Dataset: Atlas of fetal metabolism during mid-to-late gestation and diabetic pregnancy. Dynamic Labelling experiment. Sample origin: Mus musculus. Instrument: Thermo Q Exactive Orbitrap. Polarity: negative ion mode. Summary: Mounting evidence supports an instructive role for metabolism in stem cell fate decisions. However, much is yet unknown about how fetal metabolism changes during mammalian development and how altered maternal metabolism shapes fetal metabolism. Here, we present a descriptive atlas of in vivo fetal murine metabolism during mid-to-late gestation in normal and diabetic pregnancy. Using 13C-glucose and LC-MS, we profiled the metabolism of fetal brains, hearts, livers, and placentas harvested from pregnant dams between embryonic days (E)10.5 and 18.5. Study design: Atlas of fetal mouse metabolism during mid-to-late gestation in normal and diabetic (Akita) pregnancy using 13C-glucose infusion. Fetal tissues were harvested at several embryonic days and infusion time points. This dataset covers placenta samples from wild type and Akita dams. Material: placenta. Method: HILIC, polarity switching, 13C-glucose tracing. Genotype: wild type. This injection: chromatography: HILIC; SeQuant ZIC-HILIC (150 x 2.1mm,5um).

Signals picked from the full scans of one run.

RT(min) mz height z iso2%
7.85 230.021 2.3e4 - -
7.85 448.788 2.3e4 - -
7.85 318.058 2.0e4 - -
7.85 269.211 1.4e4 - -
7.91 172.956 1.6e5 - -
7.91 232.009 1.5e5 - -
7.91 154.946 1.2e5 - -
7.91 345.009 1.1e5 - -
7.91 247.983 1.1e5 - -
7.91 120.979 9.4e4 - -
7.91 115.049 9.2e4 - -
7.91 192.016 8.7e4 - -
7.91 216.134 7.1e4 - -
7.91 244.904 7.1e4 - -
7.91 138.027 6.6e4 - -
7.91 190.016 6.0e4 - -
7.91 154.001 5.9e4 - -
7.91 113.042 5.9e4 - -
7.91 276.110 5.7e4 - -
7.91 326.037 4.8e4 - -
7.91 136.974 4.3e4 - -
7.91 121.000 3.9e4 - -
7.91 130.061 3.6e4 - -
7.91 348.140 3.0e4 - -
7.91 310.876 2.9e4 - -
7.91 313.043 2.5e4 - -
7.91 196.044 2.1e4 - -
7.91 383.118 2.0e4 - -
7.91 132.065 2.0e4 - -
7.91 232.923 1.8e4 - -
7.91 184.966 1.6e4 - -
7.96 282.037 1.8e5 - -
7.96 666.009 1.1e5 - -
7.96 278.033 8.4e4 - -
7.96 377.084 8.2e4 - -
7.96 426.160 7.4e4 - -
7.96 80.963 6.2e4 - -
7.96 188.938 3.3e4 - -
7.96 132.922 2.4e4 - -
7.96 425.128 2.3e4 - -
7.96 228.931 2.2e4 - -
7.96 199.054 1.8e4 - -
7.96 170.081 1.5e4 - -
8.02 145.013 2.1e5 1 14
8.02 258.037 1.8e5 - -
8.02 611.088 1.3e5 - -
8.02 427.040 1.2e5 - -
8.02 305.542 1.1e5 - -
8.02 275.043 7.7e4 - -
8.02 635.119 7.5e4 - -
8.02 341.107 7.4e4 - -
8.02 650.035 6.6e4 - -
8.02 243.047 5.3e4 - -
8.02 102.026 5.0e4 - -
8.02 588.073 4.6e4 - -
8.02 123.900 3.8e4 - -
8.02 404.103 3.4e4 - -
8.02 306.065 3.1e4 - -
8.02 99.018 2.5e4 - -
8.02 94.976 1.6e4 - -
8.02 242.077 1.4e4 - -
8.08 103.038 1.3e5 - -
8.08 217.959 1.1e5 - -
8.08 396.113 1.1e5 - -
8.08 221.065 1.0e5 - -
8.08 283.931 8.1e4 - -
8.08 122.023 7.1e4 - -
8.08 166.013 5.4e4 - -
8.08 299.905 5.4e4 - -
8.08 267.957 4.6e4 - -
8.08 606.031 3.6e4 - -
8.08 323.076 3.4e4 - -
8.08 337.076 3.1e4 - -
8.08 331.070 3.0e4 - -
8.08 97.028 2.4e4 - -
8.08 81.044 1.9e4 - -
8.08 281.087 1.9e4 - -
8.08 173.044 1.6e4 - -
8.08 95.024 1.4e4 - -
8.14 219.061 2.0e5 - -
8.14 180.003 1.7e5 - -
8.14 217.988 1.6e5 - -
8.14 233.076 1.6e5 - -
8.14 260.088 1.4e5 - -
8.14 351.098 1.4e5 - -
8.14 466.011 1.1e5 - -
8.14 201.985 1.1e5 - -
8.14 198.052 1.0e5 - -
8.14 295.965 1.0e5 - -
8.14 241.959 1.0e5 - -
8.14 444.030 9.3e4 - -
8.14 279.915 9.1e4 - -
8.14 362.949 8.9e4 - -
8.14 769.072 8.3e4 - -
8.14 239.033 7.7e4 - -
8.14 201.050 6.7e4 - -
8.14 346.975 6.3e4 - -
8.14 78.955 5.5e4 - -
8.14 140.070 5.0e4 - -
8.14 80.010 3.7e4 - -
8.14 195.977 3.5e4 - -
8.14 448.111 3.2e4 - -
8.14 177.039 2.8e4 - -
8.14 160.023 2.0e4 - -
8.14 170.056 1.9e4 - -
8.14 188.034 1.9e4 - -
8.14 290.098 1.9e4 - -
8.14 272.088 1.8e4 - -
8.14 154.958 1.6e4 - -
8.14 213.076 1.6e4 - -
8.14 326.186 1.4e4 - -
8.19 290.966 1.5e5 - -
8.19 589.020 1.2e5 - -
8.19 463.976 1.1e5 - -
8.19 263.941 1.0e5 - -
8.19 467.089 6.4e4 - -
8.19 210.985 5.6e4 - -
8.19 431.037 4.8e4 - -
8.19 246.072 4.6e4 - -
8.19 604.994 4.3e4 - -
8.19 276.082 3.0e4 - -
8.19 145.050 2.7e4 - -
8.19 228.061 2.6e4 - -
8.19 179.964 2.4e4 - -
8.25 170.995 2.1e5 1 -
8.25 105.018 1.6e5 - -
8.25 439.084 1.2e5 - -
8.25 202.071 9.1e4 - -
8.25 291.082 8.6e4 - -
8.25 141.007 8.1e4 - -
8.25 163.023 6.7e4 - -
8.25 231.026 6.2e4 - -
8.25 103.002 4.3e4 - -
8.25 323.060 3.7e4 - -
8.25 148.042 3.5e4 - -
8.25 495.099 3.2e4 - -
8.25 265.147 2.9e4 - -
8.25 368.050 2.1e4 - -
8.25 228.026 2.1e4 - -
8.25 106.505 2.0e4 - -
8.30 357.946 2.0e5 - -
8.30 275.943 1.6e5 - -
8.30 400.988 1.5e5 - -
8.30 622.066 1.1e5 - -
8.30 140.015 9.8e4 - -
8.30 96.971 9.8e4 - -
8.30 422.970 9.4e4 - -
8.30 335.964 8.8e4 - -
8.30 221.059 8.2e4 - -
8.30 140.017 5.7e4 - -
8.30 373.919 5.7e4 - -
8.30 297.954 5.6e4 - -
8.30 425.990 5.6e4 - -
8.30 395.901 5.5e4 - -
8.30 498.964 5.5e4 - -
8.30 261.006 5.4e4 - -
8.30 438.943 4.9e4 - -
8.30 694.916 3.5e4 - -
8.30 281.951 3.4e4 - -
8.30 618.922 3.1e4 - -
8.30 542.928 3.0e4 - -
8.30 316.042 2.9e4 - -
8.30 426.059 2.4e4 - -
8.30 494.166 2.2e4 - -
8.30 397.128 2.1e4 - -
8.30 140.021 2.0e4 - -
8.30 319.907 1.9e4 - -
8.30 124.039 1.8e4 - -
8.30 187.096 1.7e4 - -
8.30 145.122 1.6e4 - -
8.30 269.247 1.4e4 - -
8.35 266.087 1.3e5 - -
8.35 379.928 1.2e5 - -
8.35 326.987 1.1e5 - -
8.35 232.020 1.0e5 - -
8.35 545.978 9.2e4 - -
8.35 78.955 8.5e4 - -
8.35 138.978 7.4e4 - -
8.35 523.996 7.2e4 - -
8.35 455.922 5.7e4 - -
8.35 477.904 5.6e4 - -
8.35 181.013 4.3e4 - -
8.35 350.048 4.3e4 - -
8.35 310.530 3.3e4 - -
8.35 663.045 2.8e4 - -
8.35 303.933 2.8e4 - -
8.35 371.015 2.1e4 - -
8.35 107.049 1.9e4 - -
8.35 399.901 1.8e4 - -
8.40 118.012 1.8e5 - -
8.40 276.024 1.1e5 - -
8.40 499.886 4.4e4 - -
8.40 420.019 4.1e4 - -
8.40 78.960 3.6e4 - -
8.40 168.080 2.4e4 - -
8.40 493.878 2.4e4 - -
8.40 515.859 2.3e4 - -
8.40 353.147 2.0e4 - -
8.40 355.039 1.9e4 - -
8.40 267.072 1.3e4 - -
8.46 189.050 1.7e5 - -
8.46 238.976 1.0e5 - -
8.46 252.972 6.7e4 - -
8.46 575.880 6.0e4 - -
8.46 72.016 4.4e4 - -
8.46 260.124 4.0e4 - -
8.46 285.048 3.5e4 - -
8.46 597.862 3.4e4 - -
8.46 185.075 3.1e4 - -
8.46 91.030 2.9e4 - -
8.46 316.953 2.6e4 - -
8.46 229.092 1.9e4 - -
8.46 152.934 1.9e4 - -
8.51 279.565 2.1e5 2 -
8.51 158.924 1.8e5 - -
8.51 308.056 1.8e5 - -
8.51 434.862 1.8e5 - -
8.51 136.960 1.7e5 - -
8.51 412.880 1.5e5 - -
8.51 254.912 1.4e5 - -
8.51 236.901 1.4e5 - -
8.51 220.882 1.2e5 - -
8.51 196.893 1.0e5 - -
8.51 532.838 9.5e4 - -
8.51 232.901 9.0e4 - -
8.51 334.878 8.7e4 - -
8.51 356.998 8.7e4 - -
8.51 330.878 8.4e4 - -
8.51 318.875 7.4e4 - -
8.51 445.017 6.9e4 - -
8.51 554.820 6.9e4 - -
8.51 269.053 6.8e4 - -
8.51 352.859 6.8e4 - -
8.51 450.836 6.4e4 - -
8.51 451.124 6.0e4 - -
8.51 372.116 6.0e4 - -
8.51 296.121 5.4e4 - -
8.51 746.281 4.9e4 - -
8.51 178.883 4.9e4 - -
8.51 180.898 4.4e4 - -
8.51 236.872 4.4e4 - -
8.51 356.860 4.4e4 - -
8.51 472.818 4.3e4 - -
8.51 673.857 4.1e4 - -
8.51 387.116 3.7e4 - -
8.51 261.037 3.6e4 - -
8.51 610.162 3.6e4 - -
8.51 254.935 2.6e4 - -
8.51 553.899 2.6e4 - -
8.51 178.939 2.5e4 - -
8.51 174.916 2.4e4 - -
8.51 334.849 2.3e4 - -
8.51 296.893 2.1e4 - -
8.51 619.844 2.0e4 - -
8.51 241.216 1.9e4 - -
8.51 107.043 1.5e4 - -
8.57 422.024 2.1e5 - -
8.57 152.985 9.7e4 - -
8.57 456.844 8.3e4 - -
8.57 238.909 7.1e4 - -
8.57 135.033 6.2e4 - -
8.57 576.802 3.8e4 - -
8.57 326.972 3.6e4 - -
8.57 255.074 3.4e4 - -
8.57 145.050 3.3e4 - -
8.57 592.776 3.0e4 - -
8.57 126.002 2.7e4 - -
8.57 202.118 2.4e4 - -
8.57 476.956 2.1e4 - -
8.57 95.023 1.5e4 - -
8.63 220.898 1.0e5 - -
8.63 348.024 7.5e4 - -
8.63 565.009 4.6e4 - -
8.63 336.060 4.5e4 - -
8.63 582.119 4.2e4 - -
8.63 340.857 3.0e4 - -
8.63 167.943 2.5e4 - -
8.63 398.128 2.2e4 - -
8.63 276.894 2.0e4 - -
8.63 396.852 2.0e4 - -
8.63 494.800 1.5e4 - -
8.68 306.082 9.9e4 - -
8.68 72.992 8.7e4 - -
8.68 467.032 7.1e4 - -
8.68 154.994 5.9e4 - -
8.68 651.114 4.6e4 - -
8.68 274.954 3.3e4 - -
8.68 276.865 3.1e4 - -
8.68 435.117 2.7e4 - -
8.68 387.008 2.6e4 - -
8.68 580.076 2.6e4 - -
8.68 286.012 2.5e4 - -
8.68 380.849 2.5e4 - -
8.68 295.051 2.4e4 - -
8.68 782.141 2.1e4 - -
8.68 489.991 2.1e4 - -
8.74 504.082 1.8e5 1 -
8.74 293.045 1.2e5 - -
8.74 236.987 1.1e5 - -
8.74 260.891 7.8e4 - -
8.74 143.044 7.8e4 - -
8.74 272.088 6.3e4 - -
8.74 314.964 5.2e4 - -
8.74 294.048 5.2e4 - -
8.74 602.058 3.9e4 - -
8.74 358.868 3.8e4 - -
8.74 177.032 3.4e4 - -
8.74 175.017 3.3e4 - -
8.74 241.544 3.3e4 - -
8.74 478.826 2.3e4 - -
8.74 721.095 2.0e4 - -
8.74 116.933 1.5e4 - -
8.74 224.031 1.3e4 - -
8.79 299.013 2.1e5 - -
8.79 367.103 2.0e5 - -
8.79 174.945 1.8e5 - -
8.79 283.029 1.4e5 - -
8.79 117.018 1.3e5 - -
8.79 319.042 1.2e5 - -
8.79 125.023 9.6e4 - -
8.79 320.995 8.5e4 - -
8.79 361.005 8.3e4 - -
8.79 228.047 7.8e4 - -
8.79 99.007 7.6e4 - -
8.79 141.018 6.6e4 - -
8.79 234.912 5.7e4 - -
8.79 444.089 5.4e4 - -
8.79 159.028 5.4e4 - -
8.79 348.954 5.3e4 - -
8.79 219.047 5.0e4 - -
8.79 526.063 4.7e4 - -
8.79 177.039 4.7e4 - -
8.79 285.018 4.6e4 - -
8.79 97.028 3.9e4 - -
8.79 439.094 3.4e4 - -
8.79 418.972 3.0e4 - -
8.79 408.990 2.8e4 - -
8.79 644.177 2.8e4 - -
8.79 468.912 2.6e4 - -
8.79 302.985 2.5e4 - -
8.79 421.073 1.7e4 - -
8.85 215.031 1.9e5 - -
8.85 228.995 1.4e5 - -
8.85 75.007 1.4e5 - -
8.85 157.010 8.4e4 - -
8.85 217.028 6.0e4 - -
8.85 143.033 5.6e4 - -
8.85 221.011 3.3e4 - -
8.85 282.027 3.1e4 - -
8.85 263.076 2.6e4 - -
8.85 313.033 2.5e4 - -
8.85 360.969 2.1e4 - -
8.85 360.009 2.1e4 - -
8.85 503.077 1.9e4 - -
8.85 192.022 1.6e4 - -
8.85 623.117 1.5e4 - -
8.90 289.114 1.9e5 1 -
8.90 168.989 1.7e5 - -
8.90 405.099 1.3e5 1 -
8.90 425.128 1.2e5 1 -
8.90 221.065 1.0e5 - -
8.90 426.063 7.7e4 - -
8.90 443.139 5.8e4 - -
8.90 171.999 5.3e4 - -
8.90 281.087 5.1e4 - -
8.90 216.980 4.0e4 - -
8.90 271.103 3.9e4 - -
8.90 539.136 3.0e4 - -
8.90 603.001 2.4e4 - -
8.90 321.049 2.0e4 - -
8.90 166.060 1.8e4 - -
8.90 358.124 1.8e4 - -
8.90 119.033 1.8e4 - -
8.90 132.866 1.7e4 - -
8.90 117.054 1.3e4 - -
8.90 226.995 1.2e4 - -
8.96 175.034 1.6e5 1 -
8.96 111.018 1.5e5 - -
8.96 535.034 9.7e4 1 -
8.96 522.039 9.7e4 1 -
8.96 283.524 7.9e4 2 -
8.96 283.022 7.9e4 1 -
8.96 242.014 7.6e4 - -
8.96 453.018 7.6e4 - -
8.96 285.029 7.4e4 - -
8.96 402.079 7.2e4 - -
8.96 685.003 6.3e4 1 -
8.96 262.993 5.4e4 - -
8.96 706.985 5.3e4 1 -
8.96 609.008 5.2e4 - -
8.96 590.037 4.2e4 - -
8.96 593.047 3.9e4 - -
8.96 240.888 3.7e4 - -
8.96 386.014 2.7e4 - -
8.96 630.990 2.0e4 - -
8.96 145.013 1.8e4 - -
8.96 284.527 1.7e4 - -
8.96 267.957 1.6e4 - -
8.96 187.060 1.3e4 - -
8.96 307.079 1.3e4 - -
